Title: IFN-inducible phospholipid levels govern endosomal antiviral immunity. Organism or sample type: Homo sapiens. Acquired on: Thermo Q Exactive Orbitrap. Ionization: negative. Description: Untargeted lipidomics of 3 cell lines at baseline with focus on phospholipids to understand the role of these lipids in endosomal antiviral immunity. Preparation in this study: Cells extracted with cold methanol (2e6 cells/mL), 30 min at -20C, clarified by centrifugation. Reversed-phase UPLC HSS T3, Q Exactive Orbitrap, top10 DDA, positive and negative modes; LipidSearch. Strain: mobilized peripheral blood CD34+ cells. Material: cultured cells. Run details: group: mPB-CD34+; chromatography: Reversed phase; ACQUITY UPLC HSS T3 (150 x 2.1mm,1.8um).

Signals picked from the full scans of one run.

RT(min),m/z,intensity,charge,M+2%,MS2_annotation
14.21,886.584,6.2e4,-,-,
14.28,792.584,5.5e4,-,-,PC 32:0; C40H80NO8P [M+CH3COO]-
14.30,769.563,8.6e4,1,-,
14.32,776.565,1.4e5,1,-,C45H79NO7P-
14.35,818.539,4.2e4,1,-,
14.37,750.548,6.9e5,1,13,C43H78NO7P [M-H]-
14.37,835.527,4.6e4,1,-,
14.37,832.553,4.2e4,1,-,
14.39,856.607,4.7e4,-,-,
14.46,168.989,4.9e4,-,-,
14.48,794.576,2.5e5,1,12,C45H81NO8P-
14.65,819.643,6.7e4,-,-,
14.74,395.391,1.1e5,1,-,
14.76,700.532,4.0e4,1,-,
14.86,407.189,9.5e4,-,-,
14.86,168.002,9.4e4,-,-,
14.94,379.158,9.8e4,1,-,C18H28NaO5S-
14.97,421.205,3.9e4,-,-,
15.10,770.575,4.2e4,-,-,
15.12,393.174,1.2e5,-,-,
15.12,920.717,4.0e4,-,-,
15.14,744.559,5.2e5,1,12,
15.14,812.547,3.8e4,1,-,
15.17,877.668,4.3e4,-,-,
15.17,820.646,4.2e4,1,-,
15.19,805.627,9.8e4,-,-,
15.19,919.715,5.7e4,-,-,
15.21,778.579,1.1e5,1,-,
15.24,832.612,5.2e4,1,-,
15.28,262.977,6.6e4,-,-,
15.28,243.954,6.4e4,-,-,
15.28,344.981,5.6e4,-,-,
15.28,194.989,4.9e4,-,-,
15.28,184.938,4.8e4,-,-,
15.31,158.975,1.9e6,1,3,
15.31,204.941,2.7e5,-,-,
15.31,341.111,2.2e5,1,-,
15.31,159.975,2.2e5,1,-,
15.31,202.940,1.8e5,-,-,
15.31,201.941,1.7e5,-,-,
15.31,174.002,1.7e5,-,-,
15.31,198.942,1.5e5,-,-,
15.31,174.955,1.4e5,-,-,
15.31,236.931,1.2e5,-,-,
15.31,206.943,1.2e5,-,-,
15.31,221.959,1.1e5,-,-,
15.31,157.012,1.1e5,-,-,
15.31,200.940,1.0e5,-,-,
15.31,203.941,1.0e5,-,-,
15.31,220.961,9.9e4,-,-,
15.31,156.981,8.6e4,-,-,
15.31,233.931,7.9e4,-,-,
15.31,276.993,7.8e4,-,-,
15.31,230.932,6.6e4,-,-,
15.31,171.027,6.3e4,-,-,
15.31,387.117,5.6e4,-,-,
15.31,238.933,5.5e4,-,-,
15.31,161.885,5.2e4,-,-,
15.31,235.932,5.0e4,-,-,
15.31,207.943,4.5e4,-,-,
15.31,232.931,4.3e4,-,-,
15.31,222.956,4.1e4,-,-,
15.31,159.885,3.8e4,-,-,
15.33,217.004,6.8e5,-,-,
15.33,234.977,6.5e5,-,-,
15.33,202.988,4.0e5,-,-,
15.33,235.975,3.9e5,-,-,
15.33,236.972,2.6e5,-,-,
15.33,177.968,1.6e5,-,-,
15.35,276.876,1.8e6,-,-,
15.35,200.893,5.9e5,-,-,
15.35,238.913,3.8e5,-,-,
15.35,198.898,3.8e5,-,-,
15.35,277.876,3.8e5,-,-,
15.35,174.041,2.9e5,-,-,
15.35,178.945,2.2e5,-,-,
15.35,158.939,2.0e5,-,-,
15.35,176.950,1.1e5,-,-,
15.35,156.943,1.0e5,-,-,
15.35,201.893,9.1e4,-,-,
15.35,165.019,6.8e4,-,-,
15.35,282.950,5.9e4,-,-,
15.35,199.897,5.7e4,-,-,
15.35,241.145,5.5e4,-,-,
15.35,170.046,3.8e4,-,-,
15.35,788.549,3.8e4,1,-,
15.38,196.902,2.6e5,-,-,
15.38,274.881,1.6e5,-,-,
15.40,195.906,1.9e5,1,20,
15.40,272.884,1.4e5,-,-,
15.40,176.895,7.4e4,-,-,
15.40,192.912,5.7e4,-,-,
15.42,240.872,1.6e6,1,39,
15.42,194.906,1.2e6,-,-,
15.42,238.871,1.1e6,-,-,
15.42,237.872,1.0e6,-,-,
15.42,234.873,9.8e5,-,-,
15.42,236.871,6.2e5,-,-,
15.42,239.872,6.1e5,-,-,
15.42,272.862,4.8e5,-,-,
